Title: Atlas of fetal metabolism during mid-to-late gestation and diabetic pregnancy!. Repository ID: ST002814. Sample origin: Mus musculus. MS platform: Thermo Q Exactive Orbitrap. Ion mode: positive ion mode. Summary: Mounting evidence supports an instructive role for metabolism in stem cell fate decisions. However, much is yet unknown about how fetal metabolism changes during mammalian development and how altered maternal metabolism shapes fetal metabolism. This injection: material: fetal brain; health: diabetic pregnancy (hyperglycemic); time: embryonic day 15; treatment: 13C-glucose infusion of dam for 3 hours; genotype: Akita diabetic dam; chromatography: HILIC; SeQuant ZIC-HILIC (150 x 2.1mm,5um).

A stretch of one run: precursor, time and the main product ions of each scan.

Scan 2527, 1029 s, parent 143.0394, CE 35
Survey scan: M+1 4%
(120.024 100%)
(97.008 15%)
(143.039 4%)
(102.014 4%)
(120.060 2%)
(78.998 2%)
(85.078 1%)
(87.878 1%)
(119.992 1%)
(78.970 1%)
(99.013 1%)
(87.978 1%)

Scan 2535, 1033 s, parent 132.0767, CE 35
(132.077 100%)
(90.056 78%)
(86.097 49%)
(86.061 38%)

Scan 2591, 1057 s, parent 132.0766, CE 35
(86.097 100%)
(90.055 66%)
(132.077 64%)
(130.024 30%)
(86.061 28%)

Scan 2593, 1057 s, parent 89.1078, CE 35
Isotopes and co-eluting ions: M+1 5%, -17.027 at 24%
(72.081 100%)
(59.335 1%)
(80.958 1%)
(53.558 1%)
(60.762 1%)

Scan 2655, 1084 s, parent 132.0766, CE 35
(86.097 100%)
(132.077 80%)
(90.056 70%)

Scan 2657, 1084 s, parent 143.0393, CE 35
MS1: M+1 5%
(120.024 100%)
(97.008 16%)
(143.040 4%)
(124.938 2%)
(97.877 2%)

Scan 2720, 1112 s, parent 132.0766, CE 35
(86.097 100%)
(114.056 63%)
(86.061 59%)
(90.056 41%)
(132.076 40%)
(93.948 39%)

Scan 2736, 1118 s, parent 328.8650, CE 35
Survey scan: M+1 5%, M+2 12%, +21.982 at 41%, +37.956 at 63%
(160.901 100%)
(144.928 22%)
(98.985 10%)
(137.080 3%)
(270.246 3%)
(180.779 3%)
(98.979 2%)
(53.976 2%)

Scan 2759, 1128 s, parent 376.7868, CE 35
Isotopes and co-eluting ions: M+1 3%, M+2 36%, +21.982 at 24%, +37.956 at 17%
(176.875 100%)
(176.937 2%)
(176.849 1%)

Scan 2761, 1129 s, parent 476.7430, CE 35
(176.875 100%)
(314.785 8%)
(91.288 3%)
(91.283 2%)
(94.419 1%)
(276.140 1%)
(81.847 1%)
(103.826 1%)
(58.881 1%)

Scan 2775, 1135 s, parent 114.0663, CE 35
(114.066 100%)
(86.072 16%)

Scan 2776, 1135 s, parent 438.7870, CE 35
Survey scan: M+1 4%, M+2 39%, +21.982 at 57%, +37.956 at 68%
(176.875 100%)
(176.901 1%)
(176.933 1%)
(176.842 1%)
